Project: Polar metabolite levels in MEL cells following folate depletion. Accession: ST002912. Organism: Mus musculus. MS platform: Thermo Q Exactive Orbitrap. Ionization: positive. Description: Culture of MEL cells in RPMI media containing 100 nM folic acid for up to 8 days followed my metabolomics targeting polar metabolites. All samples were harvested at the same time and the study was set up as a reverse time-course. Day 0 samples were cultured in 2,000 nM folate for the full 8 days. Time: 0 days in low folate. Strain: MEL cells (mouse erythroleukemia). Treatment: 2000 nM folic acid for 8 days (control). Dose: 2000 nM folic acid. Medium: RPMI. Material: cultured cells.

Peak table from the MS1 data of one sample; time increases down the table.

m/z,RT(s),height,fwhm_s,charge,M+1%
140.068,1166,1.1e5,11,-,-
378.905,1166,8.5e4,17,-,-
761.793,1166,8.0e4,6,-,-
319.894,1166,7.4e4,9,-,-
414.269,1166,6.9e4,9,-,-
422.870,1166,6.4e4,4,-,-
399.346,1166,6.3e4,4,-,-
175.119,1167,8.1e4,14,-,-
206.943,1168,2.9e5,20,-,-
100.112,1168,6.8e4,25,-,-
162.929,1170,3.2e5,20,-,-
128.962,1170,1.2e5,6,-,-
136.950,1170,9.5e4,13,-,-
128.941,1170,9.0e4,11,-,-
454.832,1170,6.9e4,4,-,-
78.956,1171,6.7e5,6,-,-
180.964,1171,2.6e5,24,-,-
586.821,1171,2.0e5,10,-,-
546.803,1171,1.9e5,9,-,-
630.783,1171,1.7e5,12,-,-
564.838,1171,1.6e5,13,-,-
652.766,1171,1.2e5,10,-,-
620.823,1171,7.9e4,7,-,-
732.802,1171,7.6e4,9,-,-
642.807,1171,7.5e4,6,-,-
536.841,1171,7.4e4,5,-,-
218.949,1171,6.6e4,10,-,-
239.149,1171,6.4e4,22,-,-
443.842,1171,6.1e4,4,-,-
838.764,1171,5.9e4,6,-,-
516.833,1171,5.9e4,5,-,-
502.812,1173,3.3e5,10,-,-
568.784,1173,2.8e5,12,-,-
608.802,1173,1.9e5,9,-,-
674.747,1173,1.2e5,10,-,-
692.784,1173,1.2e5,10,-,-
714.766,1173,1.0e5,10,-,-
144.920,1173,9.1e4,10,-,-
754.783,1173,8.2e4,9,-,-
128.937,1173,7.5e4,7,-,-
166.951,1173,6.0e4,7,-,-
268.902,1174,3.0e5,12,-,-
524.820,1174,2.0e5,10,-,-
670.803,1174,1.8e5,10,-,-
330.876,1174,8.9e4,9,-,-
608.776,1174,8.7e4,14,-,-
736.747,1174,7.9e4,7,-,-
626.839,1174,7.8e4,4,-,-
776.765,1174,6.7e4,7,-,-
200.164,1174,6.5e4,19,-,-
440.838,1174,3.6e5,9,1,7
480.856,1174,2.5e5,9,1,5
312.892,1176,7.0e5,12,1,4
462.820,1176,6.4e5,10,1,5
418.856,1176,5.2e5,9,-,-
224.912,1176,3.2e5,13,-,-
396.874,1176,3.0e5,10,-,-
542.857,1176,2.8e5,12,1,6
502.838,1176,2.5e5,10,1,4
144.933,1176,1.6e5,9,-,-
648.820,1176,1.4e5,10,-,-
144.932,1176,1.3e5,7,-,-
624.775,1176,9.0e4,7,-,-
668.741,1176,7.8e4,6,-,-
436.841,1176,5.8e4,7,-,-
708.757,1176,5.7e4,9,-,-
394.853,1176,5.7e4,10,-,-
336.871,1176,8.4e4,10,-,-
584.758,1177,1.4e5,9,-,-
518.787,1177,1.4e5,8,-,-
580.812,1177,1.2e5,7,-,-
540.794,1177,1.1e5,7,-,-
374.892,1177,9.7e4,11,-,-
646.757,1177,6.8e4,7,-,-
664.794,1177,6.6e4,7,-,-
96.957,1177,5.8e4,12,-,-
324.859,1177,5.7e4,7,-,-
518.812,1177,1.1e5,9,-,-
478.794,1179,3.4e5,8,1,7
228.909,1179,1.9e5,14,-,-
456.812,1179,1.8e5,8,1,3
496.831,1179,1.5e5,9,-,-
500.870,1179,9.5e4,9,-,-
600.732,1179,8.8e4,7,-,-
562.777,1179,8.1e4,9,-,-
686.775,1179,7.9e4,9,-,-
284.867,1179,7.6e4,10,-,-
602.794,1179,7.3e4,9,-,-
640.749,1179,6.5e4,6,-,-
390.866,1179,6.2e4,8,-,-
412.822,1179,4.1e5,8,-,-
372.830,1180,7.9e5,8,1,5
350.848,1180,7.0e5,9,1,4
494.768,1180,2.8e5,6,-,-
434.830,1180,2.4e5,9,-,-
558.831,1180,2.0e5,7,-,-
412.848,1180,1.7e5,10,-,-
284.876,1180,1.7e5,10,-,-
472.786,1180,1.6e5,7,-,-
222.917,1180,1.4e5,12,-,-
